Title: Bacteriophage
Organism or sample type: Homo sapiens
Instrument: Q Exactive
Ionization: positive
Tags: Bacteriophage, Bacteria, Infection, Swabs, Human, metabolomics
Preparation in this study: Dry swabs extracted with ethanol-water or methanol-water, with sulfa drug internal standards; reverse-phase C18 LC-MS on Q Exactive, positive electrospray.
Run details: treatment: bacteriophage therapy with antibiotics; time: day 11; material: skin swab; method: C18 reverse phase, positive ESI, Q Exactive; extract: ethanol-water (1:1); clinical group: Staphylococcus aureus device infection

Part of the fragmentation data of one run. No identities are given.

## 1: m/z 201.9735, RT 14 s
mz|Abund
191.9896|1000
163.9947|235
135.9996|161
201.9740|153
154.0102|117
173.9789|62
190.9888|46

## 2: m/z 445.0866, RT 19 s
mz|Abund
279.0391|1000
219.0178|884
158.9967|732
189.0069|593
265.0232|494
170.9965|487
177.0072|344
249.0289|322
309.0491|205
231.0175|155

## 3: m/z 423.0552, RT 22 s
mz|Abund
242.9943|1000
260.9958|647
163.0277|331
316.9894|275
214.9631|238
334.9958|210
181.0380|142
244.9729|105
172.9521|105
154.9417|64

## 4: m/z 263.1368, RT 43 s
mz|Abund
263.1364|1000
164.9201|388
142.9387|139
245.0693|134
87.0440|121
217.0734|107
199.0632|82
166.0857|63
212.0717|59
96.0155|55

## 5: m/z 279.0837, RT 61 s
mz|Abund
120.0807|1000
166.0864|954
87.0441|667
187.0475|453

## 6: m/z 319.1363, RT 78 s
mz|Abund
319.1355|1000
191.0401|359
233.0500|106
261.1318|65
215.0409|59
173.0302|38
287.1050|21
189.0620|21
148.1025|19
91.8666|18

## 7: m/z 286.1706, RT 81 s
mz|Abund
286.1705|1000
268.1594|88
104.1070|51
123.1365|49
59.9748|43

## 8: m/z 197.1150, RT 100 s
mz|Abund
197.1147|1000
137.0595|180
151.0392|178
179.1063|153
133.1008|80
151.1122|79
125.0599|77
109.1013|74
119.0859|68
179.0700|65

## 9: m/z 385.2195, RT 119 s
mz|Abund
385.2245|1000
167.0704|152
366.7070|70
173.1234|66
52.0822|54

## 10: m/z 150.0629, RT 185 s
mz|Abund
150.0627|1000
106.0366|647
105.0333|195

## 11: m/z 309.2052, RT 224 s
mz|Abund
309.2039|1000
205.1223|948
223.1327|841
291.1949|754
99.0440|541
127.1116|337
273.1848|260
71.0494|217
123.0802|211
193.1223|208

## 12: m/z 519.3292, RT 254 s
mz|Abund
97.1012|1000
125.0960|981
83.0854|962
111.0804|741
93.0699|666
107.0855|664
143.1063|622
135.0801|598
189.1125|563
359.2070|534

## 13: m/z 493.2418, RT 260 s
mz|Abund
493.2348|1000
99.0442|137
93.0698|119
125.0960|117
89.0598|108
119.0856|93
105.0331|86
149.0594|83
109.0651|83
81.0701|78

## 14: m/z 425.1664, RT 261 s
mz|Abund
81.0700|1000
135.1167|788
107.0856|719
95.0855|702
270.2419|664
367.2584|632
93.0698|616
85.0286|549
71.0494|504
295.0331|463

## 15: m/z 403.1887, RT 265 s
mz|Abund
226.2166|1000
229.0261|902
184.9998|426
270.2427|351
284.2218|187
149.0597|85
241.0623|84
211.0154|71
285.0881|60

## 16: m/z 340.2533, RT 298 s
mz|Abund
340.2532|1000
149.0598|199
105.0338|143
95.0855|139
74.0967|103
280.2645|90
81.0700|84
288.1791|73
159.1356|67
191.8047|65

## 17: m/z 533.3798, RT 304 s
mz|Abund
533.3815|1000
89.0597|161
149.0598|149
317.1721|119
133.0861|90
457.4536|72
105.0331|71
165.0523|58
107.0853|55
312.3451|54

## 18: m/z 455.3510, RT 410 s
mz|Abund
95.0855|1000
97.1012|945
81.0701|731
57.0704|638
83.0856|624
55.0547|590
109.1012|580
125.0961|507
71.0859|465
107.0856|460

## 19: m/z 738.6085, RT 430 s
mz|Abund
73.0651|1000
145.1223|155
55.0547|112

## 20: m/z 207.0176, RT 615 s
mz|Abund
115.9640|1000
133.9745|436
184.0014|159
165.9909|82
156.9906|68
116.9717|52
